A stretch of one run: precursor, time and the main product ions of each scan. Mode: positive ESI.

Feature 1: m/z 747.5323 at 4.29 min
low abundance: [79.049; 86.097; 93.071; 121.102; 132.051; 133.063; 147.118; 178.096; 193.149; 195.179; 229.194; 283.173; 364.284; 364.315; 371.238; 379.280; 382.267; 383.298; 387.298]
less abundant: [81.070; 107.050; 112.081; 134.069; 135.045; 149.122; 346.307; 348.331; 361.298; 370.239; 384.256; 385.248]
abundant: [344.294; 345.300; 360.291; 362.304; 363.315]

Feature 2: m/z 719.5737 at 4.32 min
low abundance: [86.096; 93.072; 107.087; 133.066]
less abundant: [361.294]
abundant: [360.294]

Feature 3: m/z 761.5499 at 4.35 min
low abundance: [95.086; 119.085; 121.100; 138.091; 147.116; 152.107; 154.124; 192.136; 204.174; 222.186; 246.188; 293.236; 326.217; 345.309; 378.304; 384.257; 400.329]
less abundant: [112.076; 361.296; 361.329; 382.274; 383.282]
abundant: [344.297; 360.293; 360.325]

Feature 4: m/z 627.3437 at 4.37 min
low abundance: [86.099; 87.104; 113.079; 121.066; 131.050; 136.050; 140.110; 145.067; 149.033; 159.048; 161.061; 175.076; 188.219; 189.093; 201.056; 201.090; 203.115; 215.102; 253.120; 263.110; 279.110; 366.209; 367.213; 394.194; 401.175; 429.171; 515.266; 516.287; 542.260]
less abundant: [112.077; 135.044; 514.262]
abundant: [627.350]

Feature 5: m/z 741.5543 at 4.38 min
less abundant: [360.292; 383.280]
abundant: [382.276]

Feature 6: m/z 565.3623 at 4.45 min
low abundance: [194.078; 366.274; 367.278; 565.359]
less abundant: [223.076]
abundant: [222.072]

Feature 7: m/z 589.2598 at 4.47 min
low abundance: [121.064; 135.043; 145.065; 159.080; 162.062; 187.075; 253.122; 349.152]
less abundant: [133.064; 215.070]
abundant: [161.059]

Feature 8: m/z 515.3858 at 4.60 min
low abundance: [112.076; 172.100; 345.297]
abundant: [344.299]

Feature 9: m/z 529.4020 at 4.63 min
low abundance: [86.098; 112.077; 186.115]
less abundant: [168.104; 345.301]
abundant: [344.297]

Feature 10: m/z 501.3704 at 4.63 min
low abundance: [154.125; 501.375]
less abundant: [112.076; 345.304]
abundant: [344.298]

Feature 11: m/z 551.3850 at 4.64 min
low abundance: [108.080; 112.077; 123.009; 135.047; 141.021; 156.945; 184.095; 198.144; 252.055; 307.112; 314.210; 365.661; 419.239; 475.318]
less abundant: [251.052; 367.287]
abundant: [208.095; 366.281; 551.389]

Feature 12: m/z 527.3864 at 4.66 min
low abundance: [112.076; 184.097]
less abundant: [345.301]
abundant: [344.298]

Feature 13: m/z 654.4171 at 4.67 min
low abundance: [79.055; 84.082; 86.098; 112.077; 121.065; 121.103; 135.084; 144.051; 162.062; 164.111; 173.105; 185.100; 188.089; 192.103; 195.078; 213.095; 246.151; 273.165; 295.145; 383.267; 637.474; 654.412]
less abundant: [215.071; 241.087; 326.180; 344.298]
abundant: [161.062; 187.076; 272.167]

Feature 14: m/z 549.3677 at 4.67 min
low abundance: [367.286]
less abundant: [549.373]
abundant: [366.279]

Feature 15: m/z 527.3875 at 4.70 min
low abundance: [112.077; 184.098]
less abundant: [345.301]
abundant: [344.298]

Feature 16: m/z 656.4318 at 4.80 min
low abundance: [121.066; 133.068; 159.083; 162.063; 166.086; 216.071; 272.165; 301.164; 553.338; 638.425; 639.427]
less abundant: [112.076; 187.076; 300.162]
abundant: [161.061; 215.072]

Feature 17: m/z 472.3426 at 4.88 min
low abundance: [149.086; 160.076; 200.105; 214.123; 256.165; 257.174; 299.181; 312.194; 340.230; 341.218; 383.281; 400.277]
less abundant: [327.208]
abundant: [298.179; 326.211]

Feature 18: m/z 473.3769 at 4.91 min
low abundance: [86.097; 112.077; 130.087]
less abundant: [345.300]
abundant: [344.298]

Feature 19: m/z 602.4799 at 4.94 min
low abundance: [93.071; 95.088; 107.050; 107.086; 109.100; 113.095; 119.085; 131.085; 135.082; 137.099; 140.105; 145.067; 147.118; 151.114; 163.127; 171.117; 173.131; 189.165; 239.183; 290.206; 345.297; 360.301; 367.267; 451.371; 481.364; 532.468; 568.472]
less abundant: [86.096; 112.076; 133.101; 145.101; 344.297; 465.379; 551.472; 566.457]
abundant: [550.467]

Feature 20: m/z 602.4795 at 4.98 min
low abundance: [84.079; 91.053; 113.063; 117.072; 121.070; 128.958; 133.102; 135.117; 138.091; 192.140; 219.136; 225.164; 231.229; 246.181; 278.208; 287.200; 361.291; 466.369; 532.368; 532.420]
less abundant: [86.097; 107.048; 109.102; 112.078; 119.082; 121.101; 123.079; 257.039; 292.222; 345.304; 367.264; 465.379; 551.464]
abundant: [344.297; 360.294; 550.465]

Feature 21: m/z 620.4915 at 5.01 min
low abundance: [81.033; 86.097; 91.055; 119.086; 133.102; 138.091; 161.097; 192.141; 246.187; 264.198; 276.197; 292.228; 304.226]
less abundant: [112.075; 344.297; 361.295]
abundant: [360.292]

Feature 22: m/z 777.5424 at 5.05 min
low abundance: [84.078; 86.098; 93.071; 95.088; 107.089; 127.098; 133.101; 138.091; 154.123; 173.132; 175.110; 185.056; 191.106; 192.136; 235.194; 236.203; 276.235; 290.215; 325.144; 361.299; 362.303; 693.989; 703.505; 759.546]
less abundant: [107.051; 112.077; 135.044; 266.215; 276.199; 304.229; 345.297; 360.293; 398.236; 399.241; 400.250]
abundant: [344.297]

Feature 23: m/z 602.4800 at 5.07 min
low abundance: [86.097; 91.052; 95.087; 109.096; 119.087; 121.105; 124.114; 133.104; 135.084; 135.115; 138.095; 147.119; 161.099; 161.135; 178.124; 192.141; 246.187; 252.199; 257.048; 264.192; 276.196; 290.215; 292.221; 304.219]
less abundant: [112.076; 300.333; 344.297; 361.295]
abundant: [360.291]

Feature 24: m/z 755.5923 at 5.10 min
low abundance: [86.097; 127.099; 140.107; 152.107; 168.102; 170.115; 192.139; 235.195; 305.231; 318.246; 394.295; 738.596]
less abundant: [112.076; 169.110; 276.196; 304.227; 345.300; 360.292; 737.590]
abundant: [344.297]

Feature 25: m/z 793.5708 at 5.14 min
low abundance: [161.078; 214.122; 257.186; 299.188; 312.193; 327.216; 333.166; 340.226; 344.293; 383.277; 385.288; 425.277; 432.275; 453.314; 551.387; 552.392]
less abundant: [382.272; 384.290; 793.576]
abundant: [298.179; 326.212]

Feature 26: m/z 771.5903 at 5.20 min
low abundance: [81.032; 86.096; 93.070; 121.100; 125.085; 131.084; 138.091; 152.108; 166.086; 168.099; 170.115; 198.112; 206.119; 206.162; 237.146; 246.204; 277.201; 292.216; 318.250; 342.282; 348.236; 360.328; 361.298; 382.264; 394.299; 771.588]
less abundant: [112.075; 127.101; 192.141; 235.196; 276.195; 304.230; 345.297; 360.291]
abundant: [169.110; 344.297]

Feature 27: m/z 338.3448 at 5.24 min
low abundance: [79.055; 83.085; 93.071; 95.086; 97.064; 107.051; 107.085; 111.083; 114.095; 123.118; 139.111; 142.121; 142.163; 149.139; 150.130; 156.138; 163.148; 181.193; 191.180; 198.184; 221.237; 240.243; 254.249; 265.259; 268.266; 303.303; 309.006; 310.346]
less abundant: [81.070; 100.077; 121.100; 135.118; 177.167; 282.294; 321.322]
abundant: [338.348]

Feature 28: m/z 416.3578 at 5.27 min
low abundance: [83.085; 85.102; 95.087; 100.077; 107.089; 109.099; 123.118; 135.119; 142.125; 153.165; 177.159; 184.207; 282.283; 297.333; 303.309; 339.337; 343.295]
less abundant: [321.322]
abundant: [79.021; 338.342]

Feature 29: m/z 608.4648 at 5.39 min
low abundance: [263.161; 264.163; 265.168; 368.289]
less abundant: [367.282]
abundant: [366.280; 608.467]

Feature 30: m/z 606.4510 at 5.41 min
low abundance: [367.281]
less abundant: [263.162]
abundant: [366.280; 606.452]

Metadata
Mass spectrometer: Maxis II HD Bruker q-TOF
Preparation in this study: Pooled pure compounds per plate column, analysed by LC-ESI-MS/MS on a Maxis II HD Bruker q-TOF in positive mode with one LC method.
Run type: standard
Material: 7-hydroxy-3-[(4-methoxyphenyl)methyl]-2,3-dihydrochromen-4-one
Study: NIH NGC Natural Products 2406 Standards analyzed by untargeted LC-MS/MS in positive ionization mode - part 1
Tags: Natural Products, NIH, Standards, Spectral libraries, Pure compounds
